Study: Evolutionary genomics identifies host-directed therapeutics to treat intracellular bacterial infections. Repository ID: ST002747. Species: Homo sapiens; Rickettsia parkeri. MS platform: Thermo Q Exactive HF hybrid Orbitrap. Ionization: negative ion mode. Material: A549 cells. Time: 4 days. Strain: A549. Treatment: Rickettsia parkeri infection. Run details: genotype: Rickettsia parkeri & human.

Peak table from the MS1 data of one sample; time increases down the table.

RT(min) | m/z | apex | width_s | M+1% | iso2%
7.98 | 89.0245 | 8.3e5 | 2 | - | -
7.99 | 258.1458 | 4.1e5 | 3 | 14 | -
7.99 | 61.9882 | 2.9e5 | 4 | - | -
7.99 | 384.8622 | 1.1e5 | 6 | - | -
8.00 | 112.9817 | 9.5e4 | 2 | - | -
8.01 | 136.8629 | 8.1e5 | 7 | - | -
8.01 | 203.0173 | 5.1e5 | 7 | 6 | -
8.01 | 245.1142 | 1.9e5 | 3 | - | -
8.02 | 259.1299 | 7.2e5 | 2 | 11 | -
8.02 | 305.0788 | 4.2e5 | 3 | - | -
8.02 | 326.9033 | 3.2e5 | 7 | - | -
8.02 | 373.0663 | 1.1e5 | 3 | - | -
8.03 | 61.9882 | 4.3e5 | 2 | - | -
8.03 | 129.9757 | 3.2e5 | 11 | - | -
8.05 | 258.9158 | 3.0e5 | 20 | - | -
8.05 | 285.1068 | 1.7e5 | 3 | 10 | -
8.06 | 220.0074 | 1.5e5 | 5 | - | -
8.06 | 90.9867 | 9.4e4 | 1 | - | -
8.07 | 88.0404 | 8.9e5 | 2 | - | -
8.07 | 130.0621 | 7.8e5 | 3 | 4 | -
8.07 | 198.0495 | 4.4e5 | 3 | 7 | -
8.07 | 91.0592 | 1.8e5 | 2 | - | -
8.07 | 192.9894 | 1.1e5 | 3 | - | -
8.07 | 261.0285 | 1.0e6 | 3 | 6 | 4
8.07 | 175.9998 | 4.3e5 | 3 | - | -
8.07 | 276.1024 | 1.5e5 | 3 | - | -
8.07 | 187.1087 | 1.5e5 | 3 | - | -
8.07 | 112.9625 | 1.2e5 | 6 | - | -
8.08 | 235.0758 | 5.8e5 | 3 | 9 | -
8.08 | 245.1142 | 3.5e5 | 4 | 13 | -
8.08 | 266.0374 | 1.5e5 | 3 | - | -
8.08 | 191.0495 | 1.5e5 | 3 | - | -
8.08 | 349.1014 | 1.3e5 | 3 | - | -
8.08 | 334.0245 | 1.0e5 | 4 | - | -
8.09 | 108.0124 | 1.0e6 | 3 | - | -
8.09 | 126.9049 | 7.1e5 | 7 | - | -
8.09 | 185.0931 | 6.6e5 | 4 | 6 | -
8.09 | 232.9311 | 6.0e5 | 4 | 20 | -
8.09 | 233.9706 | 5.4e5 | 3 | - | -
8.09 | 274.9739 | 3.8e5 | 3 | 15 | -
8.09 | 420.1183 | 3.2e5 | 3 | 16 | -
8.09 | 134.0471 | 3.1e5 | 13 | - | -
8.09 | 179.0560 | 2.7e5 | 5 | - | -
8.09 | 173.0930 | 2.4e5 | 3 | - | -
8.09 | 159.0465 | 2.2e5 | 3 | - | -
8.09 | 120.0124 | 1.8e5 | 3 | - | -
8.09 | 117.0192 | 1.7e5 | 11 | - | -
8.09 | 283.0506 | 1.6e5 | 3 | - | -
8.09 | 360.0863 | 1.4e5 | 3 | - | -
8.09 | 367.0959 | 1.1e5 | 3 | - | -
8.09 | 325.0294 | 1.1e5 | 3 | - | -
8.09 | 239.0772 | 9.9e4 | 6 | - | -
8.09 | 280.0316 | 9.7e4 | 3 | - | -
8.09 | 416.1763 | 9.6e4 | 3 | - | -
8.09 | 119.0348 | 9.5e4 | 4 | - | -
8.10 | 140.9860 | 5.9e5 | 4 | - | -
8.10 | 403.1649 | 5.4e5 | 2 | 15 | -
8.10 | 324.0538 | 3.8e5 | 3 | 16 | -
8.10 | 165.0223 | 3.8e5 | 3 | - | -
8.10 | 102.9568 | 3.8e5 | 15 | - | -
8.10 | 105.0193 | 3.5e5 | 4 | - | -
8.10 | 177.0338 | 3.3e5 | 3 | - | -
8.10 | 116.9285 | 2.6e5 | 17 | - | -
8.10 | 321.0349 | 2.1e5 | 3 | - | -
8.10 | 94.9950 | 2.1e5 | 6 | - | -
8.10 | 225.0616 | 1.9e5 | 4 | - | -
8.10 | 372.9643 | 1.8e5 | 5 | - | -
8.10 | 98.9068 | 1.5e5 | 5 | - | -
8.10 | 370.1147 | 1.5e5 | 2 | - | -
8.10 | 233.9299 | 1.4e5 | 4 | - | -
8.10 | 400.1458 | 1.3e5 | 2 | - | -
8.10 | 68.9957 | 1.3e5 | 39 | - | -
8.10 | 308.0986 | 1.3e5 | 3 | - | -
8.10 | 314.0249 | 1.2e5 | 3 | 24 | 41
8.10 | 287.0522 | 8.2e5 | 3 | 12 | -
8.10 | 113.0243 | 5.7e5 | 3 | - | -
8.10 | 161.0454 | 5.1e5 | 3 | 7 | -
8.10 | 115.0036 | 5.0e5 | 3 | - | -
8.10 | 226.9607 | 4.4e5 | 5 | - | -
8.10 | 229.9371 | 3.2e5 | 4 | - | -
8.10 | 211.0823 | 2.6e5 | 3 | - | -
8.10 | 304.9770 | 2.2e5 | 5 | - | -
8.10 | 328.0482 | 1.9e5 | 3 | - | -
8.10 | 111.0198 | 1.8e5 | 3 | - | -
8.10 | 195.0509 | 1.8e5 | 4 | - | -
8.10 | 282.0427 | 1.6e5 | 3 | - | -
8.10 | 268.0593 | 1.4e5 | 3 | - | -
8.10 | 190.9839 | 1.3e5 | 4 | - | -
8.10 | 234.9941 | 1.3e5 | 4 | - | -
8.10 | 374.1089 | 1.2e5 | 3 | - | -
8.10 | 223.9418 | 1.1e5 | 5 | - | -
8.10 | 440.9519 | 1.1e5 | 5 | - | -
8.10 | 267.9639 | 1.1e5 | 3 | - | -
8.10 | 371.0904 | 1.1e5 | 3 | - | -
8.11 | 187.9417 | 7.2e5 | 4 | - | -
8.11 | 374.0942 | 6.6e5 | 3 | 13 | -
8.11 | 215.1037 | 5.9e5 | 4 | 13 | -
8.11 | 154.9655 | 4.5e5 | 2 | - | -
8.11 | 447.1357 | 3.8e5 | 3 | 17 | -
8.11 | 425.0914 | 3.3e5 | 3 | 13 | -
8.11 | 274.1409 | 1.4e5 | 4 | - | -
8.11 | 228.9576 | 1.3e5 | 5 | - | -
8.11 | 172.9578 | 1.2e5 | 5 | - | -
8.11 | 176.9979 | 9.2e4 | 10 | - | -
8.11 | 180.9551 | 9.2e4 | 5 | - | -
8.12 | 196.0727 | 4.0e5 | 2 | - | -
8.12 | 230.1146 | 1.9e5 | 2 | - | -
8.12 | 144.9917 | 1.8e5 | 24 | - | -
8.12 | 262.0866 | 1.7e5 | 2 | - | -
8.12 | 509.2733 | 1.2e5 | 3 | - | -
8.12 | 244.1302 | 7.9e5 | 3 | 11 | -
8.12 | 232.9443 | 1.6e5 | 16 | - | -
8.12 | 254.9264 | 1.5e5 | 15 | - | -
8.12 | 332.8693 | 9.6e4 | 11 | - | -
8.13 | 215.0328 | 2.2e5 | 7 | - | -
8.13 | 267.1462 | 1.8e5 | 3 | - | -
8.13 | 259.0127 | 9.6e4 | 2 | - | -
8.13 | 395.2069 | 9.5e4 | 3 | - | -
8.14 | 164.9569 | 3.8e5 | 16 | - | -
8.15 | 126.8809 | 1.2e5 | 4 | - | -
8.16 | 325.0654 | 4.7e5 | 3 | 12 | -
8.16 | 285.0729 | 2.6e5 | 2 | 11 | -
8.16 | 393.0528 | 1.3e5 | 3 | 16 | -
8.16 | 216.9325 | 1.1e5 | 3 | - | -
8.16 | 160.8420 | 8.2e5 | 5 | 3 | 92
8.16 | 164.8360 | 2.3e5 | 5 | - | -
8.16 | 401.0603 | 9.2e4 | 2 | - | -
8.17 | 126.9049 | 6.9e5 | 3 | - | -
8.17 | 170.8708 | 2.5e5 | 6 | - | -
8.19 | 172.8677 | 1.6e5 | 6 | - | -
8.19 | 146.9658 | 2.2e5 | 7 | - | -
8.19 | 119.9469 | 1.0e5 | 8 | - | -
8.20 | 126.9050 | 6.7e5 | 1 | - | -
8.20 | 61.9882 | 8.5e5 | 3 | - | -
8.20 | 180.8996 | 2.1e5 | 15 | - | -
8.20 | 191.0495 | 1.4e5 | 3 | - | -
8.20 | 239.0772 | 1.0e5 | 3 | - | -
8.21 | 154.9282 | 1.1e5 | 10 | - | -
8.21 | 196.8943 | 9.7e4 | 7 | - | -
8.21 | 275.0540 | 4.9e5 | 3 | 9 | 29
8.23 | 243.9236 | 3.2e5 | 4 | - | -
8.23 | 245.9206 | 2.0e5 | 5 | - | -
8.24 | 244.1302 | 2.8e5 | 3 | - | -
8.24 | 173.0930 | 2.0e5 | 3 | - | -
8.24 | 203.0285 | 1.6e5 | 3 | - | -
8.24 | 263.0707 | 1.1e5 | 3 | - | -
8.24 | 327.0052 | 3.3e5 | 3 | 8 | 31
8.24 | 74.0247 | 3.1e5 | 2 | - | -
8.24 | 176.0095 | 2.8e5 | 4 | - | -
8.24 | 316.1513 | 2.6e5 | 3 | 11 | -
8.24 | 327.0786 | 2.5e5 | 3 | - | -
8.24 | 254.0258 | 2.0e5 | 4 | - | -
8.24 | 305.9973 | 1.2e5 | 4 | - | -
8.24 | 72.0091 | 1.0e5 | 3 | - | -
8.24 | 178.0065 | 9.6e4 | 3 | - | -
8.24 | 405.0211 | 9.5e4 | 3 | - | -
8.25 | 61.9882 | 8.5e5 | 3 | - | -
8.25 | 258.9788 | 4.6e5 | 3 | 16 | -
8.25 | 238.0097 | 3.5e5 | 3 | - | -
8.25 | 217.9756 | 2.7e5 | 4 | - | -
8.25 | 337.0342 | 2.5e5 | 3 | 10 | -
8.25 | 216.0277 | 2.2e5 | 3 | - | -
8.25 | 207.9468 | 1.8e5 | 4 | - | -
8.26 | 430.1566 | 6.4e5 | 3 | 17 | -
8.26 | 230.0435 | 2.4e5 | 3 | - | -
8.26 | 127.0011 | 1.2e5 | 3 | - | -
8.26 | 188.9415 | 9.8e4 | 3 | - | -
8.27 | 289.0678 | 8.5e5 | 2 | 13 | -
8.27 | 374.0941 | 7.5e5 | 3 | 15 | -
8.27 | 126.9049 | 7.3e5 | 13 | - | -
8.27 | 357.1040 | 7.0e5 | 3 | 11 | 3
8.27 | 252.0254 | 3.7e5 | 3 | - | -
8.27 | 229.9371 | 3.2e5 | 4 | - | -
8.27 | 423.0911 | 2.3e5 | 3 | 16 | 70
8.27 | 308.1252 | 1.9e5 | 3 | 25 | -
8.27 | 418.1123 | 1.8e5 | 3 | 24 | 31
8.27 | 233.9298 | 1.7e5 | 4 | - | -
8.27 | 193.0651 | 1.7e5 | 3 | - | -
8.27 | 185.0066 | 1.6e5 | 5 | - | -
8.27 | 263.9812 | 1.2e5 | 5 | - | -
8.27 | 445.1182 | 1.1e5 | 3 | - | -
8.27 | 186.9338 | 1.0e5 | 3 | 21 | -
8.27 | 320.0127 | 1.0e5 | 3 | - | -
8.27 | 271.0573 | 1.0e5 | 2 | - | -
8.27 | 447.1358 | 9.8e4 | 3 | - | -
8.27 | 202.9974 | 9.2e4 | 7 | - | -
8.27 | 78.9590 | 6.8e5 | 4 | - | -
8.27 | 80.9749 | 3.3e5 | 46 | - | -
8.27 | 267.0987 | 2.5e5 | 3 | 18 | -
8.27 | 117.0192 | 1.6e5 | 125 | - | -
8.27 | 230.9443 | 1.6e5 | 6 | 24 | -
8.27 | 208.9621 | 1.4e5 | 9 | - | -
8.27 | 82.9719 | 1.3e5 | 44 | - | -
8.27 | 311.0985 | 1.2e5 | 3 | - | -
8.27 | 244.9596 | 9.6e4 | 5 | - | -
8.29 | 138.9706 | 5.6e5 | 2 | - | -
8.30 | 178.9726 | 3.1e5 | 8 | - | -
8.31 | 90.9871 | 2.2e5 | 11 | - | -
8.31 | 222.9778 | 1.2e5 | 6 | - | -
8.32 | 190.0179 | 1.1e5 | 4 | - | -
